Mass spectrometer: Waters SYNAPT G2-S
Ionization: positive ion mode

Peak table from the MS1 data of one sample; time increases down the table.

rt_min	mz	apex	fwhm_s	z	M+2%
3.20	137.060	1.4e3	4	-	-
3.20	503.086	1.3e3	11	1	-
3.20	425.081	1.2e3	6	-	-
3.20	151.112	1.1e3	4	-	-
3.20	135.044	1.1e3	4	-	-
3.20	199.022	1.0e3	4	-	-
3.20	161.060	1.0e3	4	-	-
3.20	249.034	9.7e2	3	-	-
3.20	261.034	8.3e2	4	-	-
3.20	407.071	7.5e2	4	-	-
3.20	234.150	6.8e2	5	-	-
3.20	194.066	6.7e2	4	-	-
3.20	379.073	6.6e2	4	-	-
3.20	277.144	5.9e2	9	-	-
3.20	351.081	5.5e2	4	-	-
3.20	487.109	5.4e2	6	-	-
3.20	311.146	5.0e2	10	-	-
3.20	203.070	4.7e2	9	-	-
3.20	115.054	4.3e2	8	-	-
3.20	355.075	4.0e2	4	-	-
3.22	269.136	2.7e3	5	-	-
3.22	259.097	1.9e3	5	-	-
3.22	271.060	1.4e3	3	-	-
3.22	513.070	9.9e2	12	-	-
3.22	165.127	7.4e2	6	-	-
3.22	121.065	6.2e2	13	-	-
3.22	275.050	5.3e2	4	-	-
3.22	280.098	4.4e2	21	-	-
3.22	475.119	4.4e2	4	-	-
3.23	238.144	4.4e3	5	-	-
3.23	240.159	2.1e3	5	-	-
3.23	309.166	4.1e2	9	-	-
3.23	265.104	4.0e2	13	-	-
3.26	278.136	7.4e3	5	1	-
3.26	156.066	3.3e3	5	-	-
3.26	163.112	2.4e3	5	-	-
3.26	191.143	2.1e3	5	-	-
3.26	309.178	2.1e3	4	-	-
3.26	121.102	1.7e3	6	-	-
3.26	173.133	1.2e3	5	-	-
3.26	262.163	9.0e2	7	-	-
3.26	280.152	8.8e2	9	-	-
3.26	209.154	8.1e2	8	-	-
3.26	411.200	6.9e2	4	-	-
3.26	135.117	6.9e2	5	-	-
3.26	357.189	5.6e2	7	-	-
3.26	131.086	5.1e2	12	-	-
3.26	109.065	4.3e2	8	-	-
3.26	207.064	4.2e2	9	-	-
3.28	189.126	8.6e2	8	-	-
3.28	329.060	7.6e2	11	-	-
3.28	425.178	7.3e2	6	-	-
3.28	291.120	4.6e2	7	-	-
3.30	106.066	2.2e3	4	-	-
3.30	235.133	2.0e3	5	-	-
3.30	275.125	1.8e3	4	-	-
3.30	217.123	1.4e3	9	-	-
3.30	207.138	9.0e2	13	-	-
3.30	377.000	8.9e2	6	-	-
3.30	171.117	4.5e2	10	-	-
3.31	248.050	5.8e3	4	-	-
3.31	412.142	3.8e3	4	1	-
3.31	331.081	3.0e3	4	-	-
3.31	207.023	2.8e3	5	-	-
3.31	266.138	1.4e3	5	-	-
3.31	149.096	1.1e3	7	-	-
3.31	279.081	1.0e3	3	-	-
3.31	325.084	7.3e2	5	-	-
3.31	139.039	6.8e2	9	-	-
3.31	353.036	5.4e2	8	-	-
3.31	376.222	5.1e2	17	-	-
3.31	306.131	4.3e2	6	-	-
3.33	349.123	2.6e3	4	-	-
3.33	256.154	2.2e3	6	-	-
3.33	477.103	1.3e3	6	-	-
3.33	396.111	1.2e3	4	-	-
3.33	395.203	1.2e3	3	-	-
3.33	181.123	1.0e3	4	-	-
3.33	220.079	7.2e2	4	-	-
3.33	150.092	7.0e2	6	-	-
3.33	481.110	5.8e2	5	-	-
3.33	301.071	5.2e2	9	-	-
3.33	235.094	5.2e2	9	-	-
3.33	223.055	4.7e2	4	-	-
3.35	255.065	7.3e3	4	-	-
3.35	459.129	6.2e3	4	-	-
3.35	254.097	4.2e3	4	1	-
3.35	231.081	3.2e3	5	-	-
3.35	273.102	3.2e3	5	-	-
3.35	227.060	2.9e3	5	-	-
3.35	415.164	2.7e3	4	-	-
3.35	211.094	2.5e3	6	-	-
3.35	383.165	2.0e3	4	-	-
3.35	213.070	1.4e3	5	-	-
3.35	233.076	1.4e3	5	-	-
3.35	241.065	1.3e3	5	-	-
3.35	291.048	1.3e3	5	-	-
3.35	430.129	1.1e3	6	-	-
3.35	471.159	9.9e2	5	-	-
3.35	337.160	9.6e2	7	-	-
